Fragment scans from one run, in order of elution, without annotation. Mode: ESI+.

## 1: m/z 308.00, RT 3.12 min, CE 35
strong (>30%): 244.01 265.91 279.99
medium (5-30%): 174.96 202.06 208.05 209.11 245.15
weak (<5%): 180.04 223.04 237.96

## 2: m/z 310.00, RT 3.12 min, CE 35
strong (>30%): 246.03 268.03 281.98
medium (5-30%): 201.99 204.01 209.11 244.05 245.06 247.11 267.39 281.01
weak (<5%): 175.06 177.15 208.12 210.08 211.12 224.99 239.98

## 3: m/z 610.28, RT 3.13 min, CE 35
strong (>30%): 397.21 398.22 448.24 449.31
medium (5-30%): 195.13 236.22 365.28 368.28 436.09 437.26 577.27 578.40 592.23
weak (<5%): 174.27 196.14 224.18 336.25 353.22 366.29 369.24 413.38 434.18 560.35 591.25

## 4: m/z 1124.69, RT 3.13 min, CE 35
strong (>30%): 1065.66 1066.63
medium (5-30%): 994.58 995.67 1105.68 1106.68
weak (<5%): 863.53 864.51 1037.63 1038.67 1095.60 1096.65

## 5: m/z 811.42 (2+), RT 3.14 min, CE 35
strong (>30%): 736.66
medium (5-30%): 665.88 666.60 679.90 680.53 722.68 737.52 788.15 793.20 1065.54 1164.53 1165.57 1221.57
weak (<5%): 308.27 723.57 727.74 780.25 788.92 794.05 801.84 994.42 1066.55 1166.55 1222.54

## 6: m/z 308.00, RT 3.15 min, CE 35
strong (>30%): 244.03 265.91 280.07
medium (5-30%): 175.10 201.99 208.07 209.14 245.02
weak (<5%): 180.12 223.04

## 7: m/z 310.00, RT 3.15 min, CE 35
strong (>30%): 244.04 246.12 267.97 282.04
medium (5-30%): 177.08 202.01 204.11 209.10 245.14 247.10 281.32
weak (<5%): 175.05 208.09 210.17 211.18 224.95 240.03

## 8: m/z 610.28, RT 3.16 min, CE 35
strong (>30%): 397.27 448.23
medium (5-30%): 195.13 236.24 365.27 368.18 398.29 436.21 449.27 577.32 578.37
weak (<5%): 174.11 224.26 337.18 366.38 369.20 437.32 591.28 592.27

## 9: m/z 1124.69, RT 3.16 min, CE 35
strong (>30%): 1065.81 1066.67
medium (5-30%): 994.58 995.60 1105.62 1106.59
weak (<5%): 1037.70 1038.69 1095.66 1096.62

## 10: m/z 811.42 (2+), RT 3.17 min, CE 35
strong (>30%): 680.13 736.62
medium (5-30%): 665.90 666.55 681.05 722.68 737.48 788.16 793.57 1065.51 1164.57 1165.62 1221.59
weak (<5%): 308.32 456.28 728.03 789.03 792.84 801.76 994.45 1066.50 1166.64 1222.66

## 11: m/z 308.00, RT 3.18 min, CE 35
strong (>30%): 244.09 265.92 280.07
medium (5-30%): 175.12 202.08 208.12 209.09 245.15
weak (<5%): 180.09 216.18 223.03 237.92

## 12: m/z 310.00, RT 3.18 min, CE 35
strong (>30%): 246.08 267.96 282.00
medium (5-30%): 202.10 204.02 208.10 209.11 244.10 247.16
weak (<5%): 177.00 210.17 211.12 245.20
